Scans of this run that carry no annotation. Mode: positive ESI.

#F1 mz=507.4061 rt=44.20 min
153.1674/5, 243.2375/6, 433.5197/9, 448.4595/17, 449.4487/10, 459.3926/8, 471.5670/14, 479.4581/5, 489.4113/100, 490.3857/21

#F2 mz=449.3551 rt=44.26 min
85.1046/47, 141.0714/99, 142.1606/87, 289.2378/39, 290.2204/72, 291.2232/68, 307.2501/26, 308.2455/89, 309.1990/100, 431.4795/72

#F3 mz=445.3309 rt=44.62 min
85.1012/6, 99.0843/8, 139.0226/47, 141.0231/27, 287.0025/26, 289.1432/41, 307.1685/27, 314.3764/9, 427.3584/100, 429.0321/81

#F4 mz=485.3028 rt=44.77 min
359.3535/16, 397.4702/15, 410.4623/13, 411.4153/17, 440.2648/13, 443.3012/14, 449.4547/19, 467.4900/100, 468.3955/66, 476.8076/14

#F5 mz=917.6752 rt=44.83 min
469.3985/52, 470.4031/100, 471.4060/54

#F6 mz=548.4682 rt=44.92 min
285.6886/15, 313.3644/24, 488.7047/27, 489.4684/12, 502.4741/13, 506.5565/16, 513.7327/18, 530.6162/100, 531.5248/64, 540.2802/39

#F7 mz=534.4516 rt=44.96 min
447.5090/16, 474.4090/13, 476.6754/10, 488.5257/10, 498.5991/9, 499.3992/14, 515.8596/14, 516.5544/100, 517.4534/28, 525.5921/21

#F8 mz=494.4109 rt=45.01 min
123.8559/18, 139.0045/18, 288.9285/19, 294.7184/18, 308.3004/20, 353.0392/18, 369.4417/23, 385.2199/18, 385.7477/18, 439.2039/100

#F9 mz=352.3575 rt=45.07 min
170.1592/56, 184.0356/51, 198.1333/51, 212.2204/67, 240.2107/66, 254.2360/82, 282.2591/74, 296.3445/68, 321.3798/100, 334.3957/41

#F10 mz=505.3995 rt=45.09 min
279.3279/6, 431.3635/7, 445.4753/12, 449.5022/12, 470.1408/7, 473.1689/9, 486.5370/14, 487.6689/100, 488.5937/11, 496.9585/8

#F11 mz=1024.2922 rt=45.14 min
340.0180/13, 650.3729/100, 668.3460/54, 1007.3980/8

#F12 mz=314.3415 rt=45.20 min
254.2147/4, 296.3412/98, 297.3286/31, 314.3455/100

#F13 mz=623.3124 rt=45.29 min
267.2245/54, 321.9910/39, 604.7670/7, 606.2173/100

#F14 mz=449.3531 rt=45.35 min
95.0850/14, 109.0088/10, 109.1290/10, 109.8667/10, 149.0234/100, 150.0266/99, 151.0277/17, 192.8222/9, 283.9257/10, 431.4301/10

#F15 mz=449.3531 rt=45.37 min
85.0615/40, 86.0548/19, 99.0959/36, 141.0613/100, 142.0674/82, 289.2918/41, 290.1892/94, 291.1560/93, 308.2128/35, 309.2080/41

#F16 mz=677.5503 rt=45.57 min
124.9997/7, 184.0733/100, 185.0769/28, 186.0776/13

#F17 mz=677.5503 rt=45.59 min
183.9986/100, 184.9863/38, 185.9927/18, 659.6285/16

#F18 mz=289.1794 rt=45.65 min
106.0341/24, 125.1176/17, 197.1046/8, 207.1812/14, 227.8411/20, 233.1939/10, 247.0346/9, 253.2440/13, 271.1983/100, 272.1811/30

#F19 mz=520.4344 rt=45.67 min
264.1439/15, 392.3362/5, 447.3978/19, 460.7746/6, 484.3730/5, 485.4544/7, 501.7935/8, 502.5416/68, 503.3623/100, 511.7857/9

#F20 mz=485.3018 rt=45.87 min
289.2641/14, 359.3025/16, 421.4363/14, 425.3362/22, 427.1969/15, 439.4638/13, 456.1410/19, 466.5683/36, 467.5091/100, 468.4343/41

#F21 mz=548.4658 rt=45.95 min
264.3299/72, 282.3437/12, 348.6924/6, 447.5127/8, 489.5332/6, 493.4195/7, 518.7323/10, 530.5500/100, 531.4702/13, 540.2301/18

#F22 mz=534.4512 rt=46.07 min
185.0929/9, 460.5090/20, 461.4467/9, 476.4921/14, 479.4084/19, 480.4569/9, 490.7843/10, 516.5662/100, 517.5917/45, 525.0649/9

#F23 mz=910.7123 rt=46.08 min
283.0188/100, 284.0222/19, 285.0231/4, 628.5358/19, 650.5210/8

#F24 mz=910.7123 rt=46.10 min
282.9933/36, 284.0467/10, 627.5386/10, 628.5576/17, 648.6636/10, 649.5989/23, 650.5754/100, 651.6364/20, 668.6436/7

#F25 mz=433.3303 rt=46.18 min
85.1195/37, 99.0714/19, 127.0525/62, 141.0808/63, 148.9811/44, 275.2441/95, 289.1283/100, 293.2130/21, 307.2538/24, 320.9553/22

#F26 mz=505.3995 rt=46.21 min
162.0822/8, 199.0807/7, 207.2287/7, 261.2676/7, 445.4753/13, 461.4554/16, 487.5482/100, 488.5109/16, 489.3572/8, 497.4272/35

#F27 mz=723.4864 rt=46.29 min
184.1114/59, 365.3695/13, 538.6829/100, 599.6508/54, 625.6981/22, 663.6685/13, 664.5739/44, 665.5979/62, 705.7805/44, 706.7644/41

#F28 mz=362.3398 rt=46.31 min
180.1590/17, 203.2557/42, 273.2622/16, 277.1827/15, 306.3788/14, 316.9738/26, 320.2447/41, 344.3767/100, 345.2451/27, 354.1863/27

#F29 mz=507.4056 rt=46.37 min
132.1546/7, 225.0831/8, 271.2518/5, 447.4495/21, 448.4422/19, 451.2350/6, 462.5321/27, 471.5298/5, 489.5423/100, 490.5393/9

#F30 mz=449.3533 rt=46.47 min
85.1028/23, 99.0583/20, 141.0410/78, 142.0869/61, 289.0752/40, 290.1825/100, 291.1695/89, 308.2710/14, 309.2388/18, 431.4575/14

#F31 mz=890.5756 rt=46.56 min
286.9812/37, 506.3774/15, 803.6909/100, 816.9374/16, 820.5005/16, 831.6880/34, 832.8546/26, 844.4777/19, 872.8856/32, 873.7128/31

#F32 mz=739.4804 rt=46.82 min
303.3381/12, 503.4360/13, 598.5684/12, 603.7498/10, 609.1563/6, 615.6502/10, 679.7242/7, 680.6070/100, 681.5637/6, 721.6598/8

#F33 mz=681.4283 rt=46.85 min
457.1784/12, 495.2687/11, 513.2402/100, 535.2977/19, 537.2759/27, 569.3021/73, 591.3605/23, 593.3375/17, 625.3659/19, 647.4227/18

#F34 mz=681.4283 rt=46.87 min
569.3383/16, 625.4432/100, 647.5305/12

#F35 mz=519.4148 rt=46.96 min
135.1260/6, 363.3170/10, 397.4507/8, 443.5046/6, 463.2453/93, 474.3121/8, 483.4002/11, 501.5081/100, 502.5036/21, 510.9100/12

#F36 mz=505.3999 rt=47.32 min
130.1741/14, 269.3342/14, 379.3622/28, 445.4861/24, 447.4611/20, 460.4926/26, 486.5636/18, 487.5609/100, 488.4295/33, 497.5181/28

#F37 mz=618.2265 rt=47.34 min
488.0840/16, 502.5126/12, 544.4752/14, 559.4810/12, 560.7542/17, 571.5928/16, 581.7564/15, 599.6893/100, 600.6951/75, 601.4429/60

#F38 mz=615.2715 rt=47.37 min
239.1601/24, 240.1997/9, 241.1860/6, 339.9775/5, 341.9621/16, 596.9003/14, 598.2053/100

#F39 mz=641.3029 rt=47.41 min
328.3811/17, 353.3895/16, 354.4237/24, 500.6722/23, 517.5581/64, 583.4523/20, 585.5435/21, 596.5842/28, 623.6102/100, 624.6060/29

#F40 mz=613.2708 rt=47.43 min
239.2264/42, 340.0358/25, 596.2443/100

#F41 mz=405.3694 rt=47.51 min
293.2507/100, 294.2579/8, 387.3362/13

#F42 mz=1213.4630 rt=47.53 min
291.0373/22, 540.6910/22, 595.0868/20, 638.7413/42, 881.7565/81, 1040.7964/62, 1042.3521/100, 1051.0201/30, 1077.7500/79, 1196.0015/67

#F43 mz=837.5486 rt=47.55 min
146.9821/8, 162.9779/6, 184.0732/51, 207.9981/7, 299.9564/6, 586.0903/7, 652.5367/36, 654.6153/100, 744.5829/6, 778.6078/40

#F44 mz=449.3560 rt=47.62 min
85.0719/23, 141.0536/56, 142.0368/53, 289.0947/38, 290.1340/94, 291.1251/100, 308.2470/14, 309.2039/22, 430.1191/31, 431.3922/34

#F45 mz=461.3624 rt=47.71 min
83.0454/12, 85.0467/43, 99.0369/48, 141.0236/92, 149.0055/9, 155.0599/60, 289.1036/100, 303.1041/69, 307.1633/68, 321.1784/57

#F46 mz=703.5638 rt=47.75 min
184.0233/100, 185.0169/23, 186.0092/9, 685.6521/17

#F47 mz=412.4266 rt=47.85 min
189.0669/6, 301.2247/98, 313.3127/12, 325.2074/9, 352.3964/27, 354.4095/6, 369.3728/6, 384.4401/7, 395.4393/100, 404.1686/5

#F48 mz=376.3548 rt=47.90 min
160.1743/8, 209.1295/23, 292.2024/49, 293.1861/60, 302.1861/100, 316.2106/8, 355.9693/7, 358.2472/14, 376.3549/89

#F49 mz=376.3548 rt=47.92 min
118.0618/13, 207.2010/18, 292.1855/31, 293.2632/34, 294.2916/14, 302.2278/17, 331.3291/29, 341.1703/46, 358.3251/100, 359.2845/52

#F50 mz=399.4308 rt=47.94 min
199.0736/23, 255.1693/18, 273.2743/6, 299.1595/100, 300.2710/7, 355.2509/5, 381.3855/32, 382.3090/5, 383.2681/4

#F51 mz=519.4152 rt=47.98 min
379.3414/6, 407.3835/5, 459.4194/13, 461.4257/12, 463.4413/9, 473.5583/9, 474.3232/10, 501.5121/100, 502.4387/8, 510.8854/10

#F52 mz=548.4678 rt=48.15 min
212.9368/11, 227.2040/16, 448.5506/12, 488.5083/12, 489.7045/11, 490.4456/8, 503.5522/16, 530.6276/100, 531.6417/41, 540.1765/35

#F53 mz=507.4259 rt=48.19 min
461.5664/17, 462.4599/100, 489.6576/10

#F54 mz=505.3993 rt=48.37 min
207.1519/8, 225.2709/7, 281.1378/8, 448.4179/12, 449.3255/44, 459.5042/16, 473.4107/8, 487.5227/100, 488.4923/8, 497.3340/20

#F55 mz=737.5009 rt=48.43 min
184.0300/9, 551.5992/13, 552.5822/100, 596.6086/55, 639.6700/5, 679.7579/5, 719.6122/9

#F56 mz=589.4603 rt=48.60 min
251.2707/13, 265.2758/10, 313.3248/14, 327.3761/19, 339.3917/28, 477.4138/10, 529.5493/13, 530.5591/10, 531.5916/86, 571.6429/100

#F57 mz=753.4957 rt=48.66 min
184.0486/100, 185.1281/21, 379.4625/19, 647.6933/26, 655.6622/33, 693.6368/19, 694.6865/45, 695.5596/44, 735.6683/52, 736.4728/21

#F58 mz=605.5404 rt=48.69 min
248.2872/22, 265.2491/90, 266.2682/100, 267.2321/30, 321.3607/13, 322.3317/18, 323.3757/12, 530.6779/16, 531.5551/24, 587.5411/35

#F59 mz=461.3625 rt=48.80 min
85.0692/32, 99.0429/43, 113.0391/9, 141.0856/77, 148.9983/10, 155.1058/65, 289.1511/100, 303.1387/92, 307.2143/34, 321.2706/29

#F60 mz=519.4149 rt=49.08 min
263.2716/50, 265.2143/31, 358.3550/35, 377.3871/30, 443.3896/47, 483.5446/39, 489.5686/79, 500.9766/64, 502.5860/100, 511.0017/48

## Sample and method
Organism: Homo sapiens
Instrument: LTQ Orbitrap Velos
Preparation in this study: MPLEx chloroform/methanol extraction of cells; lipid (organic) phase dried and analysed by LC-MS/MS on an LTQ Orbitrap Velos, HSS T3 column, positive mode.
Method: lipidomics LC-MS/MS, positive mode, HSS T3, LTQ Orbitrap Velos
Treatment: icMERS-CoV infection
Time: 24 h
Material: primary lung fibroblasts
Dataset: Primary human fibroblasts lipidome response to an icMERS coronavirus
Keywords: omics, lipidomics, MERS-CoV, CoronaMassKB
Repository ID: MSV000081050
